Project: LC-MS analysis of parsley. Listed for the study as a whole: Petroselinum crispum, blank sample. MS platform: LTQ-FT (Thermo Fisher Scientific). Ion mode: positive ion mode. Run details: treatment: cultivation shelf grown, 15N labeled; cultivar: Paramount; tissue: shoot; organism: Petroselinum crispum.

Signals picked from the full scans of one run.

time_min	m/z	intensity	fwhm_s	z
9.33	241.999	3.1e4	12	-
9.48	280.993	6.8e4	11	-
9.51	690.590	1.6e4	19	-
9.62	239.967	1.8e4	14	-
9.62	401.939	1.5e4	39	-
9.66	581.563	2.0e4	26	-
9.66	197.041	2.0e4	31	-
9.69	537.935	4.4e4	39	-
9.69	649.975	1.7e4	12	-
9.72	539.932	3.3e4	35	1
9.72	309.975	3.2e4	39	-
9.72	496.909	2.3e4	39	1
9.72	582.894	2.1e4	35	-
9.75	423.955	1.2e5	35	-
9.75	425.952	6.5e4	35	1
9.75	424.955	5.8e4	35	1
9.75	584.891	1.6e4	33	-
9.78	243.997	4.7e4	37	-
9.78	243.001	3.9e4	37	1
9.78	218.984	3.5e4	39	-
9.78	151.035	2.7e4	41	-
9.78	402.936	1.7e4	37	-
9.82	439.932	5.8e4	39	1
9.82	538.936	2.6e4	39	-
9.82	583.895	1.5e4	35	-
9.85	400.939	3.4e4	37	-
9.85	512.886	2.8e4	39	1
9.85	353.947	2.6e4	43	1
9.85	192.062	2.2e4	35	-
9.85	843.092	2.2e4	41	-
9.85	962.239	2.2e4	43	-
9.85	614.736	2.0e4	41	-
9.85	552.487	1.7e4	16	-
9.85	690.603	1.7e4	16	-
9.89	613.874	2.1e4	16	-
9.89	613.863	1.9e4	26	-
9.89	442.878	1.6e4	16	-
9.89	526.179	1.6e4	14	-
9.89	281.994	1.6e4	32	-
9.89	480.426	1.5e4	26	-
9.92	257.977	1.0e5	32	1
9.92	553.913	3.4e4	35	1
9.92	394.974	2.7e4	39	1
9.92	151.035	2.6e4	14	1
9.92	239.967	2.6e4	14	-
9.92	467.927	2.3e4	41	1
9.92	613.882	2.3e4	37	-
9.92	517.717	2.3e4	41	-
9.92	581.571	2.2e4	18	-
9.92	234.961	2.1e4	20	-
9.92	526.186	2.1e4	24	-
9.92	649.988	2.0e4	26	-
9.92	690.613	2.0e4	24	-
9.92	552.495	2.0e4	20	-
9.92	959.675	1.8e4	43	-
9.92	296.971	1.6e4	16	-
9.92	167.013	1.5e4	35	-
9.92	480.432	1.5e4	20	-
9.92	563.830	1.5e4	41	-
9.95	483.905	3.0e4	20	1
9.95	562.949	2.4e4	41	-
9.95	964.817	2.2e4	43	-
9.95	369.925	2.1e4	20	-
9.95	561.195	2.0e4	41	-
9.95	213.018	2.0e4	24	-
9.95	556.859	2.0e4	24	1
9.95	581.553	1.9e4	37	-
9.95	750.199	1.9e4	41	-
9.95	748.640	1.8e4	41	-
9.95	552.476	1.7e4	37	-
9.95	612.644	1.7e4	41	-
9.95	673.219	1.6e4	39	-
9.95	747.087	1.6e4	39	-
9.95	967.409	1.6e4	43	-
9.95	526.169	1.5e4	37	-
9.95	649.967	1.5e4	39	-
9.95	675.745	1.5e4	39	-
10.02	266.018	4.3e4	20	-
10.69	444.796	1.7e4	13	-
10.73	794.619	1.2e5	10	1
10.73	526.759	1.1e5	13	1
10.73	610.721	8.2e4	13	1
10.73	694.683	7.9e4	13	1
10.73	510.785	7.5e4	13	-
10.73	878.582	7.2e4	10	1
10.73	442.797	7.1e4	13	-
10.73	678.709	5.3e4	13	-
10.73	594.747	5.0e4	13	-
10.73	778.645	4.3e4	13	1
10.73	426.824	4.2e4	10	-
10.73	358.836	4.0e4	10	-
10.73	546.730	3.7e4	13	-
10.73	762.671	3.5e4	10	-
10.73	274.874	3.5e4	15	-
10.73	862.608	3.2e4	12	-
10.73	680.707	2.7e4	10	-
10.73	962.544	2.7e4	10	-
10.73	846.634	2.7e4	10	-
10.73	964.543	2.6e4	10	-
10.73	342.862	2.6e4	12	-
